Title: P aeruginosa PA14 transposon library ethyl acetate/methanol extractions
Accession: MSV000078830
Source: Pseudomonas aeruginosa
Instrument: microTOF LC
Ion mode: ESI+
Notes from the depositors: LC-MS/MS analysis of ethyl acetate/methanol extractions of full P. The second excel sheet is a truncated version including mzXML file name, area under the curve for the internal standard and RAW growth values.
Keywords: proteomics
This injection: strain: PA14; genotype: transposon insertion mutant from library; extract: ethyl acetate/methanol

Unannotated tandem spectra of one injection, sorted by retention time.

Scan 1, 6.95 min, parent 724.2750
[
279.1240|33
333.0372|40
359.0446|49
399.0842|40
415.1174|57
433.1163|51
611.1355|36
627.1694|54
667.2009|103
668.1938|56
669.1975|72
683.2332|999
684.2404|262
685.2386|365
685.4395|89
686.2357|81
686.4427|47
721.3661|34
]

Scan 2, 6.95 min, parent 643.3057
[
235.0607|592
257.2386|500
259.1845|425
283.2686|925
284.2598|388
286.1723|999
288.2137|425
290.2190|370
307.2371|425
309.1280|407
334.1916|444
375.1731|296
399.1035|388
577.1929|463
606.8889|647
]

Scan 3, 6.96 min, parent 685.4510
[
122.0965|31
155.0976|42
191.1245|27
271.1820|44
319.0453|32
372.0601|27
392.9392|41
418.1187|29
433.1182|29
481.0569|29
511.1784|48
643.2915|999
644.2949|647
645.1555|28
645.2989|73
651.1451|28
683.2386|145
683.4458|30
]

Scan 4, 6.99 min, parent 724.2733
[
279.1150|34
333.0307|51
359.0460|70
399.0817|133
400.0891|37
415.1056|59
549.2016|34
627.1777|63
628.1841|47
667.2025|236
669.1966|60
683.2338|999
684.2363|303
685.2304|366
685.4395|93
686.2289|119
687.2329|44
721.3700|40
]

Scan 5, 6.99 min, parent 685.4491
[
199.1284|46
239.2760|32
312.2968|35
349.0583|61
375.1793|32
376.3108|44
383.0845|34
409.2395|42
417.1165|37
643.2919|999
644.2975|252
645.3112|87
646.3085|32
661.3046|37
664.1074|35
667.1989|37
669.2192|56
683.2315|90
]

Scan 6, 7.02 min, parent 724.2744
[
241.1964|76
281.0954|62
317.0338|58
331.0458|81
349.0580|60
361.0395|67
399.0742|153
401.0710|88
415.1132|94
417.1263|59
667.1952|225
668.2183|105
669.1938|156
683.2346|999
684.2337|255
685.2330|464
685.4299|123
686.2374|139
]

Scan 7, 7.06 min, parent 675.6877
[
95.0845|52
109.1011|64
142.1277|37
149.1333|44
153.1307|35
163.1502|53
198.1871|34
205.1950|43
226.2161|69
240.2307|51
268.2629|48
282.2835|41
288.2008|54
303.3049|188
321.3163|315
322.3175|70
338.3419|999
339.3448|237
]

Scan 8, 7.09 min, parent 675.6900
[
97.0649|119
114.0911|107
170.1745|113
180.0039|128
184.1751|171
212.2065|186
218.0302|104
222.2383|107
254.2699|107
268.2584|107
282.2802|165
303.3083|295
321.3143|402
322.3211|146
338.3402|999
339.3459|177
441.0230|116
495.7054|100
]

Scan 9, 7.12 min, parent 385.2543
[
84.9845|22
85.8726|10
102.0127|367
103.0051|11
118.9732|108
160.9966|679
161.9933|27
162.9918|66
231.0982|28
273.0119|11
273.1213|999
274.1224|140
275.1218|61
276.1158|13
324.3260|14
]

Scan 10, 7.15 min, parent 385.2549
[
77.0145|12
84.9871|18
102.0126|423
104.0076|21
118.9758|114
119.9786|17
160.9966|793
162.0029|32
162.9914|69
231.1022|12
269.0967|10
273.1207|999
274.1210|186
275.1159|95
]

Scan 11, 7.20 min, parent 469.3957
[
116.0513|969
131.0800|734
157.0961|999
172.1163|881
204.0960|793
227.1965|881
255.2486|999
286.0209|705
368.3942|734
467.3370|734
467.5366|558
]

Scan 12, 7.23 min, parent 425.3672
[
95.0783|39
159.0675|39
160.0820|61
164.9897|41
221.1941|50
231.1817|39
281.2444|53
363.9307|33
365.2450|63
391.2697|61
393.2800|53
407.2904|165
408.2922|122
422.4432|69
422.9674|31
423.3221|999
423.5008|30
423.6604|20
]

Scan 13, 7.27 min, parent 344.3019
[
162.1291|72
183.1043|63
184.1753|48
202.1256|52
240.2267|111
257.1368|63
312.2742|63
314.2597|41
315.2548|56
316.2514|61
328.2610|225
329.2701|78
330.2655|72
342.2742|39
344.2976|999
]

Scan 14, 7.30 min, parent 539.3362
[
162.0562|72
197.1190|69
260.1609|69
271.2457|64
281.2775|58
283.2585|75
286.1745|150
303.1736|80
365.1123|75
365.1976|80
421.2534|64
441.2186|244
442.2027|92
497.2811|999
498.2804|305
499.2893|67
516.2791|58
537.4097|133
]

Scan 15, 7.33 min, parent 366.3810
[
114.0915|86
117.1066|89
200.1645|57
206.1511|52
284.2973|999
285.2980|182
]

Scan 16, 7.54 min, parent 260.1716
[
105.0341|89
146.0585|136
147.0703|75
148.0759|68
151.0377|49
156.0765|54
172.0817|61
175.0652|762
176.0676|202
186.0607|157
188.0738|70
201.0741|47
214.1247|68
242.1548|59
258.1470|35
260.1682|999
]

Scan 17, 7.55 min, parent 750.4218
[
199.1833|72
217.1102|67
255.1184|74
283.2597|65
384.0850|58
387.2016|56
631.4436|67
653.3156|112
693.3501|72
694.3296|53
694.4414|77
695.3589|118
707.7158|30
709.3860|999
710.3873|349
711.3827|381
711.6450|58
712.3840|197
]

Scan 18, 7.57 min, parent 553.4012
[
134.0975|36
218.2011|32
263.2014|84
264.2120|37
284.2906|28
288.1985|66
299.3363|40
312.2083|26
313.1841|999
313.8209|38
314.1868|155
315.1831|59
316.1738|45
355.0756|25
365.1384|30
550.6371|149
551.3542|32
551.6310|88
]

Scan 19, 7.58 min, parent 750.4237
[
209.1458|54
216.1066|45
217.1066|52
387.2202|39
508.1890|39
523.2272|45
565.4664|42
653.3167|57
654.3037|49
679.7067|72
693.3726|69
694.3671|85
695.3564|61
697.3168|37
709.3872|999
710.3878|390
711.3806|591
712.3842|140
]

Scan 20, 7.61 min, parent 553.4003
[
175.0712|62
263.1983|129
264.1974|88
265.1617|82
266.1382|76
286.1744|71
313.1830|999
314.1843|256
315.1763|115
368.3609|73
375.1567|159
413.1192|115
437.3397|71
505.4629|94
510.3899|88
520.4901|65
550.6288|159
551.6271|229
]

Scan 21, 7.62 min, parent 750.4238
[
217.1105|44
249.1677|41
286.1744|41
334.0659|41
652.2075|41
653.3188|110
654.3305|76
667.2458|44
668.2628|46
670.1859|46
693.3600|41
694.3726|99
695.3538|46
709.3900|999
710.3854|416
711.3931|510
712.3822|99
713.3980|43
]

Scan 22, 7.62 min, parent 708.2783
[
279.1271|52
299.0310|88
333.0572|71
383.0898|119
385.0770|84
399.1070|45
417.1329|76
423.0365|44
433.1271|76
635.1772|49
651.2087|140
653.2144|51
667.2435|999
668.2484|438
669.2448|641
670.2361|105
671.2181|60
685.2458|57
]

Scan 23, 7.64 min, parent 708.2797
[
299.0296|157
315.0599|110
317.0399|90
333.0622|153
400.0935|79
415.1176|131
417.1199|90
433.1235|109
461.0834|68
595.1396|77
611.1846|61
651.2136|173
652.2114|64
653.2144|83
667.2435|999
668.2433|186
669.2438|416
670.2382|99
]

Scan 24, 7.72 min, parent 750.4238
[
148.1460|82
288.2055|84
314.0473|65
331.1372|82
388.2331|96
583.2778|115
616.4943|107
637.2871|68
653.3087|183
693.3534|107
694.3683|118
709.3900|999
709.8378|62
710.3917|540
711.3906|588
712.4010|208
713.3820|62
713.8757|76
]

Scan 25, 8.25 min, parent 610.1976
[
147.0658|153
149.0471|159
167.0628|162
221.0840|229
239.0930|626
240.0930|144
267.0017|247
267.9989|131
281.0469|339
285.0101|281
299.0591|565
300.0588|128
355.0690|999
356.0569|238
357.0677|177
401.9699|137
415.0286|156
419.0038|263
]

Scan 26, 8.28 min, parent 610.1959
[
147.0694|124
149.0471|290
150.0504|75
167.0575|117
221.0853|171
239.0926|352
266.9991|332
281.0543|164
285.0103|266
286.0086|115
299.0621|421
300.0588|69
301.0606|67
355.0703|999
356.0713|175
357.0696|122
401.9862|84
415.0401|67
]

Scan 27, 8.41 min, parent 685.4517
[
211.1012|344
259.9114|606
295.2656|393
308.1065|524
391.0809|492
397.4466|393
440.2006|622
441.2200|672
495.2530|279
496.2474|999
497.2633|934
551.3375|409
552.3325|672
553.3715|753
576.2544|508
577.3412|344
608.3989|770
610.3998|377
]

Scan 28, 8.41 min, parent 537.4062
[
369.2199|999
518.4046|621
535.4781|594
]

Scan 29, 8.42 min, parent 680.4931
[
307.1028|144
327.0772|77
383.1351|163
439.1958|618
440.2114|218
441.2057|109
495.2625|767
496.2670|383
497.2602|82
551.3194|999
552.3270|367
553.3397|118
607.3849|706
608.3837|187
609.3970|131
663.4496|483
664.4547|189
665.4975|72
]

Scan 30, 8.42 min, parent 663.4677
[
351.3687|120
383.1440|364
384.1368|114
385.1543|77
392.7212|71
407.2908|77
439.2027|302
440.2048|114
495.2631|913
496.2536|262
537.3824|188
551.3207|999
552.3235|435
560.4673|105
569.2835|96
607.3855|370
608.3826|126
609.4049|74
]
